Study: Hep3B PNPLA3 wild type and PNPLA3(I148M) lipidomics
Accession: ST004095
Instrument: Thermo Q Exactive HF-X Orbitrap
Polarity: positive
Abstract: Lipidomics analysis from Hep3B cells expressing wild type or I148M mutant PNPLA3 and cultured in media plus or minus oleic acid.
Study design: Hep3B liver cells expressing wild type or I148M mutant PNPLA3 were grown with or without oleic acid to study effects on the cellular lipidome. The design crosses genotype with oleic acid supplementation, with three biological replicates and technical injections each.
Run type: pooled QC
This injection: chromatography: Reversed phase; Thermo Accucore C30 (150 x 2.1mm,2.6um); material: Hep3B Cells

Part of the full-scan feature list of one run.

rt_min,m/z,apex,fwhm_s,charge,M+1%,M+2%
13.71,850.6315,1.2e6,34,1,73,-
13.71,861.6172,8.9e5,16,-,-,-
13.71,833.5877,6.1e5,11,-,-,-
13.71,818.6402,5.9e5,20,-,-,-
13.72,754.5353,1.7e6,10,1,46,-
13.72,387.2894,8.3e5,9,-,-,-
13.72,1390.0935,8.3e5,14,-,-,-
13.74,691.5269,6.3e6,7,1,52,13
13.74,1181.9867,4.8e6,14,1,91,36
13.74,707.5001,2.4e6,7,1,55,22
13.74,729.5615,1.4e6,11,1,31,-
13.74,1197.9620,6.4e5,14,1,56,-
13.75,663.4531,2.7e6,75,-,-,-
13.75,614.4836,2.1e6,407,-,-,-
13.75,669.5451,1.9e6,7,1,60,-
13.75,860.6140,1.6e6,21,-,-,-
13.75,659.5134,6.3e5,50,-,-,-
13.77,575.5031,4.8e6,14,1,46,-
13.77,1203.0474,7.9e5,6,1,84,-
13.77,677.4664,6.4e5,5,-,-,-
13.77,1284.0334,6.3e5,7,1,107,-
13.78,847.6901,6.4e5,12,-,-,-
13.80,822.5977,6.6e6,16,1,54,-
13.80,771.6372,1.3e6,20,1,55,-
13.80,680.4799,1.2e6,60,-,-,-
13.80,1263.8296,1.1e6,5,1,70,-
13.80,1223.9771,9.1e5,7,1,73,32
13.80,712.5875,8.9e5,6,1,50,-
13.80,717.6129,6.2e5,68,-,-,-
13.81,774.5344,9.8e5,22,-,-,-
13.86,794.6055,5.3e6,18,1,57,-
13.86,970.7185,1.3e6,6,1,61,17
13.86,384.3257,5.6e5,40,-,-,-
13.88,824.6148,3.6e6,18,1,48,-
13.88,550.5551,1.5e6,6,1,57,-
13.88,842.5914,1.5e6,11,-,-,-
13.88,657.5932,1.4e6,43,1,54,-
13.88,890.6375,9.4e5,7,1,63,-
13.88,1220.3447,7.8e5,7,-,-,-
13.88,527.4345,6.3e5,72,-,-,-
